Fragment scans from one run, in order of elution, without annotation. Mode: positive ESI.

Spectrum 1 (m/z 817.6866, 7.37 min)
184.0732	29
759.5585	6
759.6331	100

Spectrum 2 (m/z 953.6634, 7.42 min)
184.0737	14
759.6329	100
953.6638	22

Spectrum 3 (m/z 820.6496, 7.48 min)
184.0738	17
762.5974	100

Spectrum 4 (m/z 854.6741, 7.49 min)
184.0732	11
796.6183	100
854.6684	16

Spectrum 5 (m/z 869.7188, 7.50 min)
184.0734	18
811.5812	5
811.6626	100
869.7160	14

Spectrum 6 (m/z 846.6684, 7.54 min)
184.0735	11
788.6099	100
846.6602	17

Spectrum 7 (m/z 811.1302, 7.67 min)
146.9811	3
184.0728	100
605.5472	5
606.5519	2
617.1767	3
627.5278	14
628.5313	7
751.5198	16
752.5239	11
788.6140	6
793.6521	4

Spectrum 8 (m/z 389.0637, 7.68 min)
116.9681	27
134.9787	5
195.0357	100
371.0529	19
389.0649	8

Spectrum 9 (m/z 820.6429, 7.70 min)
184.0735	20
615.5684	2
637.5528	2
761.5385	16
762.5963	100

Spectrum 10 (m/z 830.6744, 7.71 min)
184.0733	21
647.4882	3
650.6308	4
668.6397	4
771.5077	3
772.6157	99
812.6937	2
830.6718	100

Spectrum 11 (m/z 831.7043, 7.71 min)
184.0727	31
773.6472	100

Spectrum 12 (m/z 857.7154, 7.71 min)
116.9681	5
184.0731	18
195.0356	87
798.6390	3
799.6497	100
857.7264	4

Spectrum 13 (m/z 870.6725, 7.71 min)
184.0735	11
811.5574	9
812.6201	100

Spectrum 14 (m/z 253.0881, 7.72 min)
59.0636	39
88.9374	2
114.9537	2
116.9684	63
134.9797	5
152.9904	2
195.0372	100

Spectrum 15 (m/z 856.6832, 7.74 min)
184.0724	14
796.6294	3
798.6328	100

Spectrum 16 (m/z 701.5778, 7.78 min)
59.0621	14
184.0737	11
428.3366	1
429.3566	1
581.5355	8
603.5075	1
603.5299	3
641.4799	1
643.5441	1
683.5373	1
701.5724	100

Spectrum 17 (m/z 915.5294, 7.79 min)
59.0626	4
195.0359	11
253.0883	33
721.5026	100
857.4792	7
857.6328	3

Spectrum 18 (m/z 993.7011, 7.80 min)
184.0730	12
799.6638	100
993.6909	24

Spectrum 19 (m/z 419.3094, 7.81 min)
71.0873	1
79.0528	2
85.1007	3
149.0210	17
162.9450	17
180.9527	1
184.0711	2
217.0220	1
222.0210	6
240.0258	5
262.2466	8
275.1564	11
293.1803	4
314.9872	7
315.2037	1
410.3067	28
419.3090	100

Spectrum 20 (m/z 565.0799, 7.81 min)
116.9679	2
195.0357	21
268.9535	3
310.9955	6
329.0060	11
353.0382	3
371.0544	100
565.0754	9

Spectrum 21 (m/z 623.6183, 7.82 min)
59.0625	15
116.9694	2
195.0328	13
371.0583	3
429.3529	3
429.3734	6
565.5506	3
565.5795	2
623.6137	100

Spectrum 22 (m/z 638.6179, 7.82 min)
59.0627	2
337.2765	7
338.2763	14
339.2821	18
340.2922	15
341.2958	11
602.5215	4
603.5228	100
620.5956	3
621.5339	14

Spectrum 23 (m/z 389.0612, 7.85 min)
116.9680	25
134.9781	3
195.0365	100
371.0569	17
389.0638	6

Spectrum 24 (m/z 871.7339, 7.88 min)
184.0738	17
813.6812	100
871.7358	14

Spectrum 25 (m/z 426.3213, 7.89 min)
57.0800	1
69.0737	1
79.0560	1
86.1017	1
101.0582	1
104.1093	1
118.9220	1
136.9304	1
162.9473	13
180.9562	2
184.0781	2
222.0203	1
240.0126	1
240.0401	2
264.2670	11
307.1979	3
374.3747	1
383.1633	3
387.7741	1
417.3168	12
426.3195	100

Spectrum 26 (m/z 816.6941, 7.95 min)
184.0731	21
185.0764	6
186.0773	4
636.6210	1
654.6357	4
758.5653	31
798.6830	1
816.6874	100

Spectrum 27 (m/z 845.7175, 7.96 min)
184.0733	19
787.6633	100
845.7157	13

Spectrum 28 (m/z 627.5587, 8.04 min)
59.0633	20
85.0999	2
109.1090	2
149.1353	1
179.1759	1
237.0876	2
239.2361	3
247.2431	3
257.2480	6
313.2736	37
339.2882	39
353.2667	2
370.3527	1
466.3955	1
521.4563	5
522.4542	2
577.5155	34
577.5511	3
592.5340	1
609.5966	7
609.6285	2
610.5227	1
627.5548	100

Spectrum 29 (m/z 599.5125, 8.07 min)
59.0635	29
313.2776	1
564.4883	5
564.5159	4
599.5158	100

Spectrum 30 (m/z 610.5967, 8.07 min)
59.0653	19
311.2538	26
313.2773	43
337.2749	14
355.0803	25
369.3533	7
370.3481	4
575.4997	100
575.5299	7

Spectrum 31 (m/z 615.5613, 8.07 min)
313.2725	7
314.2762	19
315.2790	21
316.2821	11
339.2880	7
340.2916	21
341.2956	22
342.2977	13
578.5192	7
579.5248	5
580.5255	100
598.5342	7
615.5643	43

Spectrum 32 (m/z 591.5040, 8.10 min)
59.0642	13
165.0999	8
221.1121	3
426.9995	11
429.3699	100
430.3774	9
445.3647	17
445.3810	5
473.3885	2
487.4446	2
488.4313	4
533.3514	53
591.5011	95

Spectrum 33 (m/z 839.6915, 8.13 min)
184.0738	17
645.5281	2
652.5790	1
652.6039	1
655.5994	1
656.5685	1
776.5809	1
780.5596	5
821.6923	1
839.6862	100

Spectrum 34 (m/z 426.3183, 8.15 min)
104.1087	1
118.9166	2
136.9309	1
149.0248	1
162.9467	11
180.9562	3
184.0749	2
190.1550	1
222.0194	3
238.9997	1
240.0316	2
262.2493	5
262.2625	1
264.2690	4
286.1979	1
288.9369	1
336.8659	1
354.8620	1
354.8792	2
372.8785	1
372.8940	1
404.3109	1
405.3169	1
408.3111	1
409.3461	3
417.3134	18
426.3190	100

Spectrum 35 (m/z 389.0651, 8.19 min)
116.9682	26
134.9785	4
152.9901	2
195.0360	100
371.0533	22
389.0634	6

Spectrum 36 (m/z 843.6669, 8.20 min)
184.0733	13
185.0791	1
195.0362	1
496.4059	1
780.6599	1
784.5670	2
784.6088	1
785.5807	24
785.6447	6
798.6647	1
810.6578	1
814.1172	1
814.6550	1
824.6609	1
835.6461	2
835.6737	1
836.6776	3
840.9938	1
843.6589	100

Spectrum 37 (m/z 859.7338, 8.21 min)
184.0729	16
801.6790	100
859.7275	19

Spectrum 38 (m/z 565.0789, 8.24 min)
116.9676	3
195.0357	23
268.9497	3
310.9944	3
329.0029	11
353.0409	4
371.0542	100
550.6239	20
565.0779	12

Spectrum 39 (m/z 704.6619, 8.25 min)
59.0621	14
59.0822	1
184.0725	12
185.0771	2
262.2487	1
369.3517	1
370.3654	1
628.5807	3
704.6576	100

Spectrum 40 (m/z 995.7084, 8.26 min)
184.0737	11
801.6789	100
995.7032	22

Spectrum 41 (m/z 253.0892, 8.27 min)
59.0632	43
88.9374	2
114.9525	2
116.9686	65
134.9778	6
152.9893	3
195.0364	100
253.0895	12

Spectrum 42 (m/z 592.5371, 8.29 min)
59.0626	18
59.0733	5
60.0644	5
62.0615	2
236.2397	6
237.2401	3
251.2562	7
252.2625	2
298.3350	1
426.3221	6
430.3817	2
475.3870	8
476.3968	2
476.4107	3
531.4719	2
534.3597	8
551.6262	36
574.5907	5
592.5305	100

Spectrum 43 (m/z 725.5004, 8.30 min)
59.0617	6
116.9675	9
195.0358	100
357.2034	4
542.4838	9
621.0229	8
621.0488	9
643.5276	15
666.4879	9
723.2187	9

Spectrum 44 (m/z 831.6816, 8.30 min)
59.0619	1
184.0733	12
185.0784	1
648.4940	1
649.6527	1
650.6288	1
651.6541	3
655.5882	1
668.6609	1
669.6570	9
766.6262	1
772.4934	1
772.5600	3
773.5918	2
773.6301	3
788.5438	1
788.5687	1
809.6375	1
813.6872	6
823.6492	2
823.6729	1
823.7012	1
824.6710	3
825.6690	4
826.6518	2
826.6889	1
827.6941	2
831.6859	100

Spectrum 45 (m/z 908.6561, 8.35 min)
184.0732	7
640.5972	9
743.5480	3
764.5889	25
810.6493	2
813.3541	3
823.6634	100
848.6278	2
850.6640	83

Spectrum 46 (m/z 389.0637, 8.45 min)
116.9683	25
134.9794	4
195.0358	100
371.0528	21
389.0672	7

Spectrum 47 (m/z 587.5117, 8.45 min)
59.0620	72
59.0908	3
195.0325	6
552.5091	16
570.4312	4
587.5103	100

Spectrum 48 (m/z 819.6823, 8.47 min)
86.0998	3
124.9964	3
184.0738	95
185.0779	31
186.0789	22
187.0803	6
264.2622	3
614.6295	4
632.6089	4
634.5753	3
640.5991	9
654.5939	5
654.6243	6
760.5421	5
760.5859	9
760.6202	4
761.5829	100
761.6315	3
764.5872	18
778.6140	7
801.6775	49
801.7423	3
802.6957	3
815.7003	56
816.7037	9
817.6989	4

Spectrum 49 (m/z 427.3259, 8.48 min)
86.0997	1
93.0688	1
118.9195	1
136.9398	1
162.9475	8
180.9593	4
184.0717	2
217.0158	1
222.0158	2
232.9790	1
232.9944	1
240.0339	2
262.9757	1
264.2687	10
295.2057	3
308.2228	1
334.2276	1
344.9839	1
412.3143	1
418.3224	21
427.3283	100

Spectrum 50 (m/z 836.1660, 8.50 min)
184.0738	100
264.2693	14
392.3845	14
519.3684	18
615.6276	25
616.6422	18
632.6095	17
633.6409	42
652.5798	29
652.6151	53
653.5909	21
654.5909	11
655.6301	20
716.4714	13
769.5640	23
776.5940	84
777.5700	27
777.6028	56
777.6465	15
777.6828	12
778.5818	25
778.6271	40
779.6128	43
806.1639	20
806.6364	47
815.6830	34
833.6042	31
834.6001	14

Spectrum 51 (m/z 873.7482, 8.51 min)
184.0733	15
815.6975	100
873.7460	17

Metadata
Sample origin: Homo sapiens
Material: fasted plasma
Method: positive mode QTOF
Clinical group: bipolar disorder (type I)
Data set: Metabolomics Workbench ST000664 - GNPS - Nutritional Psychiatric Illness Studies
